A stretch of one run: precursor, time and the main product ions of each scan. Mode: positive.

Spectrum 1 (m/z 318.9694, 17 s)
80.9483 77%
82.9454 22%
135.0027 8%
138.9063 15%
140.9033 6%
191.0400 3%
203.0523 100%
204.0558 6%

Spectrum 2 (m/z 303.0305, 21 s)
62.9824 3%
76.9903 2%
80.9483 8%
82.9454 3%
84.0448 2%
91.0123 2%
103.0736 2%
130.0497 3%
133.0486 3%
149.0183 12%
164.9204 7%
176.0295 3%
176.0655 100%
177.0690 13%
184.9796 9%
262.0376 3%

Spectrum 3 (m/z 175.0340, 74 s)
54.0394 3%
55.9351 15%
70.0656 4%
78.9976 6%
88.9689 11%
89.9501 3%
97.0079 21%
106.9921 63%
107.9507 5%
108.8699 3%
114.9716 6%
125.0025 100%
125.9610 6%
126.9557 5%
128.9506 58%
135.9451 30%
146.9613 25%
148.0185 5%
148.0758 4%
151.9371 11%
153.9553 10%
158.0026 39%
158.9612 16%
166.0290 5%
175.0338 25%

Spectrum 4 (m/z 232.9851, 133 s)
72.9084 4%
72.9422 5%
79.0748 5%
96.9223 6%
98.9191 6%
113.9639 12%
125.9357 11%
153.0284 100%
154.0320 12%
164.9202 21%
232.9852 92%

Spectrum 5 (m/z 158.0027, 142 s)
55.9351 42%
70.0658 4%
70.9585 4%
72.0813 9%
72.9377 16%
73.9455 4%
78.9975 20%
88.9688 7%
90.9480 19%
90.9771 15%
97.0079 47%
98.0967 5%
106.9921 92%
107.9506 10%
111.9685 6%
113.9638 57%
114.9715 7%
125.0025 100%
125.9609 8%
128.9507 63%
130.0078 3%
131.9741 22%
135.9452 32%
141.9584 3%
146.9612 20%
149.9849 3%
153.9556 8%
158.0027 3%

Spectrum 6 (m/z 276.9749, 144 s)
80.9483 15%
90.9772 2%
120.0808 3%
140.9385 2%
197.0182 100%
198.0216 9%
199.0236 2%
215.0291 3%
219.0567 4%
247.7902 2%
276.9751 6%

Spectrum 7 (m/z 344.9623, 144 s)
73.8934 6%
80.9483 20%
82.9453 6%
83.0803 6%
90.9770 25%
106.1326 6%
114.9849 6%
197.0182 100%
198.0214 12%
232.0443 6%
276.9749 82%
330.0359 6%

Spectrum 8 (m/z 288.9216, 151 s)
55.0314 4%
90.9770 100%
105.0791 5%
126.8293 5%
140.1200 5%
164.9202 23%
220.9343 20%
221.2333 5%

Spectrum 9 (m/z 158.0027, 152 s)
55.9351 35%
70.0657 3%
70.9585 4%
72.0814 9%
72.9377 11%
78.9976 17%
88.9689 12%
89.9402 3%
90.9481 14%
90.9770 20%
95.0858 3%
97.0079 53%
98.0968 6%
106.9922 97%
107.9506 12%
111.9687 4%
113.9638 46%
114.9716 5%
125.0025 100%
125.9608 8%
128.9507 54%
130.0079 3%
131.9741 20%
135.9452 30%
141.9585 4%
146.9612 15%
153.9557 8%
158.0030 4%

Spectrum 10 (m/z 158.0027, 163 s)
55.9351 27%
70.0658 3%
70.9584 3%
72.0814 11%
72.9377 12%
73.9454 2%
78.9975 15%
88.9688 7%
90.9481 10%
90.9770 23%
97.0079 43%
98.0967 8%
106.9921 84%
107.9506 9%
111.9685 5%
113.9638 38%
114.9716 6%
125.0025 100%
125.9609 8%
128.9507 44%
130.0076 3%
131.9741 18%
135.9452 22%
141.9584 2%
146.9611 10%
149.9846 3%
153.9556 7%
158.0028 3%

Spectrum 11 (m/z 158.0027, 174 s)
55.9351 28%
70.0657 3%
72.0813 12%
72.9377 12%
78.9975 17%
88.9688 7%
90.9480 13%
90.9771 42%
97.0080 51%
98.0967 9%
106.9922 91%
107.9507 10%
111.9685 5%
113.9638 36%
114.0916 4%
114.9717 4%
115.1231 4%
125.0025 100%
125.9610 7%
128.9508 46%
130.0080 3%
131.9742 19%
135.9452 18%
141.1388 3%
141.9585 2%
146.9610 12%
153.9557 8%
158.0027 4%

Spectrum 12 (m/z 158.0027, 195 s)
55.9351 25%
70.0658 7%
72.0814 18%
72.9379 9%
78.9976 18%
86.0970 3%
87.0924 3%
88.9691 4%
90.9483 8%
90.9770 59%
97.0079 46%
98.0968 10%
106.9922 93%
107.9505 10%
111.9685 4%
113.9639 37%
114.9718 4%
125.0025 100%
125.9610 4%
128.9507 33%
130.0081 4%
131.9742 15%
135.9453 15%
141.1386 4%
146.9610 13%
149.9847 5%
153.9560 7%
158.0029 5%

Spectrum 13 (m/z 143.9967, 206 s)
55.0550 2%
58.0658 4%
62.9297 3%
72.0813 16%
84.9601 45%
85.0288 3%
85.0765 3%
86.0969 2%
97.0080 4%
98.0967 4%
100.1124 100%
101.1157 4%
102.0133 3%
102.9705 9%
103.9558 5%
114.1153 33%
115.1185 3%
116.9720 3%
120.0237 14%
121.9662 22%
122.0192 7%
128.1433 2%

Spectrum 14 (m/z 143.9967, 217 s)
58.0658 2%
62.9297 3%
72.0814 17%
84.9601 44%
85.0765 3%
97.0079 3%
98.0967 4%
100.1124 100%
101.1158 4%
102.9705 8%
103.9559 7%
114.1153 26%
115.1186 3%
120.0236 15%
120.9809 4%
121.9662 26%
122.0194 3%

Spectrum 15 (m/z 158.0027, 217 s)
55.9351 16%
70.0657 7%
72.0813 23%
72.9377 3%
78.9976 11%
86.0969 4%
88.9688 6%
90.9481 6%
90.9771 86%
97.0079 50%
98.0968 18%
100.1124 4%
106.9922 100%
107.9508 6%
108.0285 3%
111.9684 4%
112.0759 5%
113.9639 39%
114.0915 5%
125.0026 100%
125.9610 5%
128.9508 32%
131.9741 17%
135.9453 13%
141.1384 4%
146.9610 17%
153.9556 5%
158.0024 5%

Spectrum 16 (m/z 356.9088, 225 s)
70.0094 4%
80.9484 16%
89.8902 5%
90.9771 100%
133.8895 5%
173.1148 6%
220.9343 74%
288.9214 28%

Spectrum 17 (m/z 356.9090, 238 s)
64.0830 5%
72.0762 4%
80.9484 9%
90.9771 100%
91.0697 5%
132.1738 5%
147.8077 4%
220.9342 60%
236.8450 5%
288.9217 14%
319.8272 6%
327.7058 5%

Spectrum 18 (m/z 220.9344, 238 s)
58.0659 8%
70.9066 3%
71.0606 3%
75.9484 4%
87.0503 4%
90.9770 100%
91.0547 5%
96.9222 6%
111.9688 5%
119.0494 13%
135.0441 5%
139.9632 5%
157.9737 6%
163.0393 7%
164.9205 8%
174.9848 4%
178.1226 9%

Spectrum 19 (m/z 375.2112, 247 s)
54.9614 5%
56.9087 6%
68.0356 6%
68.9721 6%
79.1010 6%
80.9485 10%
90.9770 25%
96.0883 6%
141.8207 7%
153.1272 7%
158.9285 8%
257.9225 8%
258.8938 8%
375.2114 100%

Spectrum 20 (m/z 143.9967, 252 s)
58.0659 3%
62.9297 10%
72.0814 15%
79.0184 2%
84.9601 29%
88.0236 3%
97.0080 2%
98.0604 2%
98.0967 3%
100.1124 100%
101.1157 3%
102.9706 6%
103.9559 13%
114.1153 14%
120.0237 9%
120.9809 3%
121.9662 52%

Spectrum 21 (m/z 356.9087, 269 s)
54.9076 4%
64.9781 6%
65.9300 5%
74.0970 5%
80.9483 11%
82.9454 11%
90.9771 100%
96.9220 7%
152.9862 6%
214.9631 7%
220.9343 51%
233.9593 6%
288.9210 14%
305.2109 9%

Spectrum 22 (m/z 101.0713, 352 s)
56.9655 5%
59.0611 100%
60.0451 44%
61.0404 5%
74.0970 4%
79.0184 2%
101.0713 6%

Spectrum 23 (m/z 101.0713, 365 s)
56.9655 3%
59.0611 100%
60.0451 36%
61.0403 4%
74.0970 3%
101.0712 6%

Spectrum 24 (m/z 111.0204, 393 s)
70.0657 6%
72.9377 4%
77.9993 6%
83.0609 4%
87.0045 100%
88.0047 60%
89.0024 31%
90.9481 5%
96.0097 21%
97.0099 44%
98.0076 19%

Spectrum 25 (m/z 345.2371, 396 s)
62.9824 21%
64.9781 10%
80.9483 20%
82.9454 16%
89.0600 7%
90.9770 100%
104.9927 3%
125.0326 3%
128.0184 2%
130.9450 2%
151.0964 4%
171.9403 3%
210.9073 4%
214.9906 3%
236.9067 8%
307.3222 3%
313.3913 3%
345.2372 39%

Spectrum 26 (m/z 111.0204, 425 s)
59.0611 2%
67.0399 2%
68.0503 3%
69.0454 7%
70.0657 12%
72.9378 4%
77.9994 5%
83.0609 5%
87.0044 44%
88.0046 100%
89.0023 46%
90.0012 3%
93.0451 4%
95.0608 3%
96.0097 8%
97.0098 55%
98.0075 34%
106.0149 6%
107.0128 2%

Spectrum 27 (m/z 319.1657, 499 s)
90.9770 9%
107.9669 2%
182.8942 4%
184.8887 76%
213.1136 2%
252.8759 11%
319.1659 100%

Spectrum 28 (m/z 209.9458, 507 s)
54.0263 6%
60.0816 7%
64.0163 15%
80.9483 15%
84.9601 100%
85.9635 12%
86.9560 14%
88.9530 12%
91.0060 6%
102.9705 19%
118.0348 12%
125.9862 11%
128.0192 18%
129.9790 7%
139.1225 11%
143.9965 28%
144.9822 8%
144.9998 13%
146.0295 93%
147.0250 10%
147.0305 12%
148.9097 6%
151.8448 7%
164.0400 12%
182.2210 7%
192.1015 8%

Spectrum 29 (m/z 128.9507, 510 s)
77.9992 8%
86.0068 6%
87.0044 100%
96.0096 10%
111.9685 5%
113.9637 81%

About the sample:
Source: Homo sapiens
Mass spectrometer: Q Exactive
Material: blood plasma
Study: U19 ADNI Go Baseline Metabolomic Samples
